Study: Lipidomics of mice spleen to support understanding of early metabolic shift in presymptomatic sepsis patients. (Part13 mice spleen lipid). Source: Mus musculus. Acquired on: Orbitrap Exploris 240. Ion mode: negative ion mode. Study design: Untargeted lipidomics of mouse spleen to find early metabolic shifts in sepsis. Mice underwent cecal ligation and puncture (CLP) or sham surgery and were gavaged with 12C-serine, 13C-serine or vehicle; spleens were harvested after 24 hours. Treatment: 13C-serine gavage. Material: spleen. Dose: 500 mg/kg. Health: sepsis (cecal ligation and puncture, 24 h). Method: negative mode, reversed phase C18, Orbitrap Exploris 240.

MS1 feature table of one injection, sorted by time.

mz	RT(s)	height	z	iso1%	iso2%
1048.505	410	2.0e5	1	55	30
949.177	410	1.4e5	-	-	-
918.547	410	6.4e5	1	55	24
299.002	411	4.2e5	1	11	-
804.105	412	4.3e5	-	-	-
947.177	412	2.1e5	-	-	-
806.104	412	2.0e5	1	51	22
1038.079	412	2.0e5	1	88	66
204.974	412	1.5e5	-	-	-
770.512	412	7.7e5	1	52	20
1007.148	412	6.5e5	1	98	83
341.049	412	3.0e5	-	-	-
929.132	412	2.8e5	1	85	107
956.151	412	2.7e5	1	81	71
1011.128	412	2.5e5	-	-	-
966.104	412	1.3e5	-	-	-
818.516	414	2.8e5	1	41	13
1028.051	414	2.3e5	1	92	107
1012.128	414	1.5e5	1	53	32
880.486	415	1.4e5	1	40	-
205.840	418	4.1e5	-	-	-
207.837	418	4.1e5	-	-	-
261.892	418	2.6e5	-	-	-
209.834	418	1.5e5	-	-	-
303.939	418	1.2e5	-	-	-
313.968	418	1.2e5	-	-	-
810.528	419	2.5e5	1	52	25
263.889	420	1.6e5	-	-	-
850.623	421	1.3e5	1	45	-
607.328	421	1.2e5	-	-	-
255.822	422	2.4e5	-	-	-
257.819	422	2.4e5	-	-	-
877.123	422	1.6e5	1	84	68
944.562	422	1.4e5	-	-	-
788.522	422	1.3e5	1	50	-
967.173	422	1.2e5	1	86	80
221.842	422	5.6e5	-	-	-
219.845	423	8.4e5	-	-	-
856.510	423	4.9e5	1	54	20
494.106	423	2.1e5	1	25	-
924.498	423	1.6e5	1	63	23
918.481	424	3.3e5	1	59	24
986.468	424	2.1e5	1	55	28
492.109	424	2.0e5	-	-	-
734.497	424	1.9e5	-	-	-
979.451	424	1.2e5	1	73	29
773.580	425	1.6e5	1	45	-
836.581	426	3.9e5	1	55	18
902.591	426	4.9e5	1	60	16
844.531	430	5.0e5	1	49	-
901.246	430	1.1e5	1	76	-
888.059	430	4.2e5	1	60	73
720.222	430	3.8e5	1	56	51
859.198	430	3.0e5	1	68	75
906.502	430	2.7e5	1	51	20
956.101	430	2.0e5	1	82	93
710.193	430	1.9e5	1	56	90
766.515	430	1.8e5	1	53	42
974.489	430	1.7e5	1	48	-
920.168	430	1.6e5	1	76	88
912.518	430	1.5e5	1	41	-
815.232	430	1.5e5	-	-	-
886.060	431	3.0e5	1	74	-
894.091	431	1.2e5	1	63	-
904.125	431	1.1e5	1	79	-
916.146	432	5.9e5	1	68	48
701.297	432	2.9e5	1	51	29
911.112	432	2.2e5	1	34	-
946.070	432	2.1e5	1	70	104
933.134	432	1.4e5	1	68	57
950.068	432	1.3e5	1	42	81
730.251	432	1.9e5	1	53	-
937.177	432	1.7e5	1	77	59
816.233	432	1.3e5	1	81	-
931.145	432	1.2e5	1	90	-
919.147	433	1.4e5	-	-	-
1008.148	433	1.2e5	-	-	-
863.160	433	2.1e5	1	66	66
736.492	434	2.9e5	1	38	-
585.329	435	4.4e5	1	50	25
817.158	435	4.4e5	1	78	68
727.107	435	2.6e5	1	62	44
943.507	435	2.3e5	1	61	44
983.518	435	2.3e5	1	48	-
893.155	435	5.7e5	1	83	74
1083.495	435	4.0e5	1	61	-
1021.522	435	3.3e5	1	55	20
1001.519	435	2.8e5	-	-	-
803.104	435	1.9e5	-	-	-
861.552	435	1.8e5	1	63	-
970.521	435	1.6e5	1	34	-
984.465	435	1.5e5	1	99	-
801.126	435	1.4e5	1	59	-
1099.460	435	1.3e5	1	69	-
1167.446	435	1.1e5	1	69	-
1015.507	436	7.1e5	1	61	25
231.932	436	2.2e5	-	-	-
1030.467	436	1.7e5	1	53	-
1151.480	436	1.5e5	1	53	-
969.511	436	1.4e5	-	-	-
